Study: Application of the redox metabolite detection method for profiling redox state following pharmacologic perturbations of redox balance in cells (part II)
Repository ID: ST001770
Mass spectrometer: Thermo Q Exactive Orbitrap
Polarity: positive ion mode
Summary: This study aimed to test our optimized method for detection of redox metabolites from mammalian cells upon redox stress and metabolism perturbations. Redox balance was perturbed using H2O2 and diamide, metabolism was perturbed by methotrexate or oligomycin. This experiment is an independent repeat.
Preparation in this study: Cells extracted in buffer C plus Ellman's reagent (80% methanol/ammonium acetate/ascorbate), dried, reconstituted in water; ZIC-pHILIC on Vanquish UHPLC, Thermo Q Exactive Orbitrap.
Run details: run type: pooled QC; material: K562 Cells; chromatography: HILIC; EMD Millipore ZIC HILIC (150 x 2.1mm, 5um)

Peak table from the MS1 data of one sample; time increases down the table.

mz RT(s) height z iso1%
232.117 401 7.5e4 - -
560.470 401 7.4e4 - -
184.072 401 6.4e4 - -
144.138 401 6.2e4 - -
195.996 401 5.8e4 - -
116.107 401 5.6e4 - -
325.038 401 5.1e4 - -
125.036 401 4.9e4 - -
213.084 403 1.7e5 - -
383.399 403 1.3e5 1 27
111.055 403 9.2e4 - -
128.953 403 8.6e4 - -
214.118 403 7.5e4 - -
98.984 403 5.7e4 - -
173.092 403 5.1e4 - -
261.144 405 6.4e5 1 10
165.066 405 4.6e5 - -
295.128 405 1.6e5 - -
198.124 405 1.1e5 - -
190.071 405 9.5e4 - -
160.097 405 7.5e4 - -
129.102 405 5.4e4 - -
190.012 405 5.1e4 - -
283.126 407 9.0e4 - -
400.243 407 6.4e4 - -
130.086 409 1.1e6 1 7
194.102 409 1.6e5 - -
280.150 409 1.3e5 - -
358.233 409 9.5e4 - -
226.012 409 7.4e4 - -
194.140 409 6.5e4 - -
248.076 409 6.5e4 - -
203.052 409 6.2e4 - -
216.030 411 4.5e5 - -
204.030 411 4.4e5 - -
118.081 411 1.5e5 - -
186.076 411 1.3e5 - -
216.049 411 1.2e5 - -
234.185 411 1.2e5 - -
194.067 411 1.1e5 - -
158.027 411 1.0e5 - -
158.117 411 9.1e4 - -
154.134 411 6.6e4 - -
720.588 411 6.4e4 - -
447.347 411 6.4e4 - -
244.129 411 6.3e4 - -
220.133 411 6.3e4 - -
116.107 411 5.9e4 - -
327.166 411 5.4e4 - -
282.221 411 5.4e4 - -
218.138 411 5.1e4 - -
282.083 414 1.1e6 1 10
187.108 414 9.0e5 1 9
356.217 414 4.4e5 1 20
115.123 414 3.1e5 - -
119.083 414 2.4e5 - -
288.202 414 2.2e5 - -
176.037 414 1.9e5 - -
144.102 414 1.8e5 - -
352.171 414 1.8e5 - -
244.190 414 1.8e5 - -
146.027 414 1.5e5 - -
758.567 414 1.3e5 1 58
83.060 414 1.1e5 - -
235.092 414 1.1e5 - -
298.096 414 1.1e5 - -
376.059 414 1.0e5 - -
222.108 414 1.0e5 - -
357.176 414 1.0e5 - -
537.166 414 9.9e4 - -
172.169 414 8.4e4 - -
283.117 414 8.2e4 - -
212.106 414 7.5e4 - -
74.060 414 7.3e4 - -
383.217 414 6.7e4 - -
213.094 414 6.4e4 - -
747.607 414 6.4e4 - -
546.400 414 6.3e4 - -
455.420 414 6.3e4 - -
261.242 414 6.1e4 - -
238.012 414 6.0e4 - -
233.046 414 5.9e4 - -
219.195 414 5.7e4 - -
434.334 414 5.3e4 - -
196.064 414 5.1e4 - -
808.582 414 5.1e4 - -
336.325 414 5.1e4 - -
244.094 416 7.8e5 - -
244.079 416 4.9e5 - -
273.048 416 4.1e5 - -
144.982 416 4.0e5 - -
77.091 416 3.9e5 - -
118.082 416 3.8e5 - -
162.050 416 3.8e5 - -
204.086 416 3.3e5 - -
411.285 416 2.7e5 - -
118.090 416 2.2e5 - -
72.082 416 1.4e5 - -
118.092 416 1.2e5 - -
309.128 416 1.2e5 - -
238.086 416 1.2e5 - -
301.110 416 1.1e5 - -
155.081 416 9.4e4 - -
172.096 416 9.2e4 - -
782.566 416 9.1e4 - -
314.138 416 9.0e4 - -
163.075 416 8.6e4 - -
226.025 416 8.5e4 - -
212.084 416 8.5e4 - -
239.100 416 7.9e4 - -
123.097 416 7.0e4 - -
149.060 416 6.8e4 - -
155.107 416 6.6e4 - -
238.180 416 6.5e4 - -
184.073 416 6.4e4 - -
418.961 416 6.3e4 - -
150.112 416 6.1e4 - -
147.092 416 5.7e4 - -
146.045 416 5.7e4 - -
213.159 416 5.2e4 - -
202.043 416 5.2e4 - -
175.022 418 2.2e5 - -
266.076 418 1.6e5 - -
217.082 418 1.4e5 - -
278.123 418 1.2e5 - -
230.006 418 8.5e4 - -
248.016 418 8.2e4 - -
706.537 418 7.9e4 - -
193.133 418 7.4e4 - -
228.123 418 7.0e4 - -
173.092 418 6.9e4 - -
400.243 418 6.8e4 - -
212.164 418 5.9e4 - -
399.144 418 5.4e4 - -
146.081 420 1.9e5 - -
153.041 420 1.3e5 - -
125.071 420 9.8e4 - -
145.097 420 8.2e4 - -
243.964 420 7.8e4 - -
216.098 420 7.1e4 - -
159.149 420 6.9e4 - -
174.076 420 5.2e4 - -
333.334 420 5.1e4 - -
173.056 420 4.8e4 - -
339.264 422 7.0e5 - -
127.050 422 4.9e5 - -
174.998 422 3.8e5 - -
120.065 422 3.6e5 - -
175.071 422 2.8e5 - -
170.117 422 2.4e5 - -
238.074 422 2.2e5 - -
191.164 422 1.3e5 - -
158.045 422 1.2e5 - -
237.108 422 1.1e5 - -
177.113 422 1.1e5 - -
403.230 422 1.0e5 - -
197.053 422 8.5e4 - -
146.117 422 7.3e4 - -
154.086 422 6.6e4 - -
98.984 422 5.2e4 - -
451.006 425 1.6e5 - -
240.142 425 1.4e5 - -
123.040 425 1.3e5 - -
235.169 425 9.0e4 - -
209.089 425 8.3e4 - -
111.092 425 7.7e4 - -
111.055 425 6.2e4 - -
209.077 425 5.7e4 - -
279.101 427 1.9e5 - -
178.122 427 1.6e5 - -
305.120 427 8.5e4 - -
152.047 429 7.9e5 - -
213.059 429 4.9e5 - -
217.118 429 4.4e5 - -
310.175 429 4.3e5 - -
245.149 429 4.0e5 - -
536.165 429 2.5e5 - -
448.991 429 2.3e5 - -
171.138 429 2.2e5 - -
143.081 429 2.0e5 - -
270.144 429 2.0e5 - -
163.133 429 1.9e5 - -
328.161 429 1.9e5 - -
378.996 429 1.8e5 - -
335.032 429 1.8e5 - -
374.043 429 1.4e5 - -
159.117 429 1.3e5 - -
576.409 429 1.3e5 - -
294.054 429 1.1e5 - -
353.119 429 8.7e4 - -
418.960 431 6.9e5 - -
786.163 431 6.3e5 1 36
116.056 431 6.3e5 - -
116.062 431 5.7e5 - -
310.107 431 3.4e5 - -
297.079 431 2.6e5 - -
253.115 431 2.2e5 - -
406.125 431 1.8e5 - -
231.133 433 1.1e6 - -
384.143 433 1.0e6 - -
